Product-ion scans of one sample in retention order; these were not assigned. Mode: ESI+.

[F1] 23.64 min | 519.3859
191.1026;999
351.2988;410
352.3340;289

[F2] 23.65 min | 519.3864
191.1019;999
315.0862;558
352.4367;341
388.8967;300

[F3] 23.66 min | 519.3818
191.1003;999
123.1093;536
192.1101;476
489.4027;436

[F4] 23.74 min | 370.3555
62.0591;999
85.1004;319
353.3451;236
71.0854;224
95.0823;219
352.3571;211
109.0968;102
354.3441;102
81.0657;92
109.1204;85
86.1106;80
97.0992;73
127.1414;62
57.0717;53

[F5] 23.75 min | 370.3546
62.0594;999
353.3426;300
85.0996;221
71.0839;166
352.3550;150
95.0842;128
109.1028;115
370.3595;112
354.3398;84
97.1039;66
84.0940;58
81.0704;57
123.1186;56
83.0825;53
111.1143;51
129.0835;51
63.0633;42
70.0773;41
99.1137;39
67.0521;39
355.3500;35
72.0857;34

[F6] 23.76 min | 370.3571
62.0593;999
353.3375;321
71.0840;275
85.1017;175
352.3504;119
81.0680;94
83.0846;87
95.0842;86
354.3558;81
99.1201;79
137.1323;63
111.1149;62
69.0674;59
72.0874;58
133.1079;48
370.3591;46
219.1844;44
97.1060;42
63.0602;40
113.1322;39
67.0560;38
109.0995;37
110.1199;34
112.1526;33

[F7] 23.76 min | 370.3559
62.0594;999
353.3409;336
85.1003;324
71.0848;300
352.3537;272
95.0865;170
354.3418;155
83.0837;140
81.0691;125
67.0542;115
109.1022;92
370.3569;71
99.1147;61
368.4189;60
69.0694;51
97.1049;51
96.1086;47

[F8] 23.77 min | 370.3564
62.0590;999
353.3458;385
71.0846;241
85.0995;196
95.0847;148
352.3594;127
97.0998;122
113.1347;103
83.0858;90
67.0517;86
123.1141;76
370.3573;75
109.1037;69
69.0681;68
81.0680;59
151.0828;45
63.0607;43
354.3323;35
86.1081;33
99.1178;31
110.1007;28
97.0459;27
125.1604;27
137.1321;27

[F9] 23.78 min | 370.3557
62.0596;999
353.3418;403
95.0852;235
71.0844;235
85.1010;202
81.0684;127
352.3589;115
109.1006;82
111.1151;74
354.3411;69
354.3861;68
123.1173;63
83.0844;56
97.1014;53
137.1367;53
355.3577;53
69.0674;45
72.0865;40
99.1155;40
354.4391;38
63.0620;31
141.1669;30
76.9138;28
125.1026;28
67.0557;27

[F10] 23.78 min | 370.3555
62.0589;999
85.0986;236
353.3393;225
71.0844;210
95.0845;182
352.3578;153
81.0679;126
109.1035;110
354.3550;92
99.1147;83
83.0841;60
63.0630;58
86.1032;54
123.1139;54
67.0512;47
111.1148;47
69.0675;43
97.1034;41
85.0639;35
98.1004;29
170.2141;28

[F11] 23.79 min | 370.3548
62.0599;999
353.3442;288
71.0843;220
85.1004;209
352.3494;195
95.0835;184
81.0677;146
109.1023;106
354.3431;100
69.0691;80
370.3599;62
113.1345;59
83.0827;50
123.1144;48
99.1136;46
111.1172;37
313.3588;37

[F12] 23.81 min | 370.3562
62.0586;999
85.1002;386
353.3435;319
71.0839;291
95.0882;203
81.0703;130
83.0822;121
352.3589;107
69.0688;104
109.0911;100
99.1118;80
97.1030;71
111.1148;65
109.1430;64
57.0695;63
67.0516;57
110.1474;51
63.0666;49
119.0997;48
331.6774;48

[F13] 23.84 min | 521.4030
521.4103;999
193.1183;799
351.2928;365
194.1262;119
519.3898;103
519.4529;69
192.1027;65
352.2817;59
59.0514;54

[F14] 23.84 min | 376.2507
302.1851;999
209.1266;422
358.2331;327
293.1992;308
229.0748;293
292.1996;275
313.1983;246
162.1432;232
303.1867;232

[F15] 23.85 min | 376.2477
302.1816;999
293.1850;526
209.1281;484
292.1961;269
303.1858;227

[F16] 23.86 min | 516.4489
153.1267;999
135.1180;137
154.1262;101
81.0705;76
71.0469;69
111.0792;64
93.0679;48
294.2662;32
171.1727;31
73.0636;29
97.0621;29
154.2005;28
275.2708;28
218.9700;27
315.0753;27

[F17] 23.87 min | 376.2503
302.1810;999
293.2014;705
303.1736;555
209.1237;404
292.1986;370

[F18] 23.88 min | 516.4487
153.1267;999
135.1130;132
154.1285;129
93.0710;93
71.0473;59
81.0678;52
109.1014;49
247.2637;41
315.0831;39
95.0812;34

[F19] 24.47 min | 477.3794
107.0483;999
149.0934;422
101.0685;144
293.2863;127
275.2622;107
108.0500;86
85.1016;68
97.1016;62
150.1005;60
111.1181;58
71.0878;58
276.2622;57
167.1367;56
311.2887;54
121.1013;53
83.0846;51
81.0700;50
99.1145;47
199.1645;47
294.3026;46
241.2107;46
113.1312;45
139.1068;45
311.3459;44
135.1131;43
98.1042;42
125.0930;42
143.1076;42
153.1299;42
269.2853;42
123.1147;37
111.0797;35
195.1773;33
237.2540;32
185.1490;31

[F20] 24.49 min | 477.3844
107.0486;999
149.0958;593
293.2845;164
275.2625;139
85.1042;116
153.1275;113
71.0829;106
241.2245;91
311.2934;81
97.0994;78
121.1018;75
294.2978;75
108.0560;64
139.1134;64
171.1361;60
195.1695;58
293.3425;55
149.1815;50
223.2014;49
109.0976;49
206.2027;48
129.0854;45
150.0994;45
180.1764;45
219.2069;45
209.2238;44
101.0701;44
153.1770;44
125.0895;41
229.2030;41

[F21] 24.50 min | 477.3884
107.0477;999
149.0943;275
293.2747;194
275.2652;114
101.0709;110
311.2920;74
275.3034;73
108.0511;68
153.1250;62
71.0851;61
150.0984;61
83.0811;59
111.1173;58
99.1220;56
85.1008;49
237.2111;46
228.2299;43
135.1163;43
167.1411;43
294.2870;42
205.1897;41
99.0816;41
185.1524;38
81.0669;38
95.0856;36
139.1105;36
97.1007;35
241.2174;35

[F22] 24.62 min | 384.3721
62.0591;999
367.3600;317
71.0839;228
366.3661;139
83.0839;108
85.1012;105
109.0980;79
69.0693;75
368.3655;67
67.0536;63
95.0871;63
97.0994;41
81.0709;39
113.1350;35
125.1313;35

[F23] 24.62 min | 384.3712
62.0590;999
71.0839;312
95.0825;214
367.3579;208
109.0985;140
366.3701;119
384.3746;108
85.1011;98
83.0825;82
81.0673;80
368.3524;72
97.1000;65
67.0532;50
69.0712;49
111.1178;41
63.0621;38
123.1146;35
99.1174;29
113.1318;29
137.1345;29
369.3430;27

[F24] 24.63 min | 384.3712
62.0595;999
71.0844;203
367.3531;191
85.1003;149
366.3755;144
95.0848;128
109.1007;126
83.0837;122
69.0696;91
81.0687;79
368.3680;71
97.1004;60
111.1179;59
63.0615;42
99.1138;40
113.1291;26
67.0532;25
55.0546;22
96.9922;21

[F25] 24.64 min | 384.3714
62.0590;999
367.3560;321
85.1007;218
71.0832;190
366.3679;137
95.0858;115
83.0843;80
97.1015;80
81.0685;73
368.3592;66
67.0518;66
99.1163;65
109.1021;49
123.1166;44
63.0618;38
81.0939;30
367.2606;29
125.1186;29
124.1115;28
69.0701;25
195.1547;22
369.3621;21

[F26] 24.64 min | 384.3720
62.0593;999
367.3618;233
71.0847;233
85.0996;230
95.0840;187
366.3683;178
109.1000;142
368.3591;106
81.0695;100
123.1165;75
83.0840;65
97.1010;64
113.1328;43
137.1272;41
99.1208;36
67.0561;34
63.0636;31
99.0815;28
96.0843;24
111.1149;24
127.1451;21
222.1925;20

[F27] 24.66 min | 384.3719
62.0592;999
367.3570;268
85.1004;214
71.0846;162
366.3677;160
95.0840;129
81.0680;102
109.0997;92
384.3740;84
97.0996;70
368.3517;65
99.1140;58
83.0856;58
123.1130;57
67.0523;50
111.1152;49
127.1467;25
137.1355;24

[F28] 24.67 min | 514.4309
187.1308;999
151.1114;818
169.1207;549
133.1004;462
293.2811;324
109.1002;138
170.1263;116
275.2699;98
81.0694;91
188.1365;91
123.1155;87
152.1147;79
85.0631;78
134.1059;73
107.0864;72
309.2808;70
294.2941;69
121.0983;64
268.2893;64
479.4063;63
149.1499;62
91.0498;61
83.0875;60
71.0490;56
97.0978;50
185.1473;50
195.1823;50
100.0668;49
110.1126;44
241.2231;40
463.4482;40
131.0888;39
189.1361;39
93.0700;38
105.0681;38
157.1170;38

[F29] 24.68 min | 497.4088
187.1314;999
151.1100;926
133.1028;602
169.1219;528
293.2797;382
109.1009;254
85.0650;217
275.2748;145
152.1129;131
71.0501;105
107.0841;104
81.0679;103
93.0659;100
294.2863;93
170.1244;91
97.0985;89
91.0539;86
111.1178;81
188.1434;81
139.1072;78
276.2737;77
123.1170;77
121.1039;76
97.0662;69
69.0644;66
71.0809;63
134.1030;59
241.1373;57
167.1443;53
67.0523;50
95.0872;49
135.1197;48
125.0939;43
115.0911;40
83.0880;38
205.2642;38

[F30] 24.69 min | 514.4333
187.1319;999
169.1216;788
151.1110;654
133.1008;437
293.2809;362
85.0628;173
107.0827;117
109.1002;109
71.0474;96
479.4037;96
170.1250;86
188.1385;83
275.2740;68
152.1137;64
294.2871;63
91.0551;57
213.1812;56
311.2989;46
95.0813;45
123.1162;44
480.4083;37
189.1358;34
205.2086;32
105.0701;30
137.1356;30
134.1115;29
219.1939;29
479.5501;29
311.3471;27
121.0999;27
157.1239;27
163.0991;26
425.4592;26
149.1349;25
461.4012;24
93.0767;24

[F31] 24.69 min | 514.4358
187.1324;999
151.1106;738
169.1223;545
133.0988;414
293.2810;406
109.1031;136
85.0657;127
188.1365;109
479.4088;101
275.2672;99
107.0830;69
152.1138;65
123.1174;62
170.1248;62
93.0694;60
71.0480;45
135.1110;40
294.2916;38
134.1029;36
276.2727;34
311.2927;34
105.0672;33
81.0694;32
91.0514;30
111.1148;29
121.1014;29
139.1065;27
480.4012;27
153.1420;24
461.3842;24
97.1009;23
110.1097;23

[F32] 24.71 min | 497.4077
187.1321;999
151.1107;956
133.1005;785
169.1222;747
293.2813;358
109.1002;338
85.0640;313
275.2714;178
97.1002;130
107.0840;117
152.1167;108
121.0992;106
188.1333;106
71.0474;103
170.1231;100
123.1189;97
81.0689;92
91.0530;91
294.2813;86
134.1002;71
95.0852;67
97.0641;62
105.0684;62
93.0678;59
83.0847;54
67.0529;53
135.1144;51
111.1137;50
71.0857;44
149.1328;43
69.0688;41
276.2701;38
163.1486;33
85.0965;33
139.1108;32
110.1027;32

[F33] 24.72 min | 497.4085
151.1103;999
187.1319;989
169.1223;759
133.1005;724
293.2817;411
109.0994;270
85.0643;204
275.2709;199
107.0835;140
152.1131;130
71.0480;108
294.2859;104
188.1384;102
123.1158;88
81.0691;85
83.0838;84
135.1167;83
134.1072;80
97.1001;76
121.0998;69
93.0692;66
170.1242;64
91.0536;56
67.0537;54
71.0834;52
125.1326;43
95.0851;42
97.0660;42
111.1159;41
85.0999;38
105.0691;36
311.2965;31
149.1319;29
276.2753;29
163.1472;27
111.0813;24

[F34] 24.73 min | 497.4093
151.1114;999
187.1320;970
169.1209;873
133.1010;722
293.2829;347
109.1010;268
85.0633;228
275.2692;152
107.0858;129
188.1369;123
81.0696;103
152.1141;100
123.1171;87
170.1228;87
93.0713;87
91.0532;80
134.1044;75
71.0496;73
121.1015;72
97.1011;66
83.0852;64
294.2837;60
85.0974;56
135.1163;52
71.0845;51
276.2746;44
111.1179;42
95.0834;40
67.0529;35
69.0704;35
97.0657;32
311.2918;31
105.0667;30
111.0795;29
125.0930;24
163.1460;23

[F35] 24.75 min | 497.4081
151.1111;999
187.1320;900
169.1211;738
133.1005;591
293.2816;401
109.0996;291
85.0632;254
107.0845;166
152.1133;129
275.2725;125
294.2868;90
188.1368;90
121.1020;88
81.0688;83
105.0683;81
71.0478;78
111.1162;71
83.0837;68
135.1164;67
91.0512;66
170.1242;66
134.1030;65
97.0984;58
123.1151;57
67.0546;52
276.2773;51
95.0854;48
71.0840;39
93.0691;37
79.0539;37
69.0703;32
125.1295;32
110.1059;32
149.1312;29
139.1092;26
97.0672;22

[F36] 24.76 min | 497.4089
187.1308;999
151.1107;977
169.1210;767
133.0996;696
293.2803;426
85.0638;307
109.1009;238
107.0850;167
152.1154;138
275.2702;132
71.0492;118
97.1003;112
294.2838;104
135.1171;103
121.0986;100
91.0540;99
123.1165;92
188.1352;87
170.1246;87
105.0675;86
67.0529;78
95.0837;78
134.1021;69
83.0856;68
111.1153;68
81.0689;65
93.0670;62
149.1296;53
79.0529;44
276.2705;43
71.0844;37
97.0643;37
189.1436;35
85.1015;33
163.1461;31
69.0691;27

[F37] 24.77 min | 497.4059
151.1108;999
187.1317;981
133.0998;819
169.1222;796
293.2816;391
85.0639;365
109.1003;332
275.2710;202
188.1353;143
152.1157;132
107.0851;126
71.0479;122
97.1003;116
123.1154;112
134.1033;102
121.1004;84
91.0531;82
294.2886;79
83.0857;78
105.0703;74
170.1242;71
111.0810;68
67.0519;60
81.0694;58
276.2720;52
111.1114;51
69.0703;49
135.1129;46
93.0718;45
85.0987;45
99.1148;43
79.0550;42
149.1434;38
311.2886;31
167.1435;31
71.0848;30

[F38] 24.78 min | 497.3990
187.1321;999
151.1103;894
133.1003;838
169.1213;794
293.2827;317
109.1009;282
275.2690;224
85.0625;202
71.0478;172
107.0862;151
97.0995;124
152.1140;123
294.2847;116
83.0821;101
188.1367;89
105.0708;87
170.1216;82
123.1167;78
111.0768;78
71.0852;76
111.1146;74
121.1010;69
91.0545;65
135.1161;60
134.1037;57
276.2682;52
93.0704;46
95.0868;45
81.0713;44
171.1347;43
149.1305;41
67.0579;38
97.0680;36
125.0932;35
311.2905;33
108.0923;32

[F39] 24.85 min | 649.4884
649.4946;999
337.2636;70
595.4863;56
333.2552;53

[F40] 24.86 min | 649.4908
649.4967;999
333.2475;59
589.4673;46

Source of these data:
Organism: Eremophila glabra
MS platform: micrOTOF-Q II
Study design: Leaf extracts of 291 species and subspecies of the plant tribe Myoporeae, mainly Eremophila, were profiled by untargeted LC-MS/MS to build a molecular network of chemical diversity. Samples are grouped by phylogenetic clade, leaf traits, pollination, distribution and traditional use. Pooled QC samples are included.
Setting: eremean
Material: leaf extract
Phylogenetic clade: h14
Data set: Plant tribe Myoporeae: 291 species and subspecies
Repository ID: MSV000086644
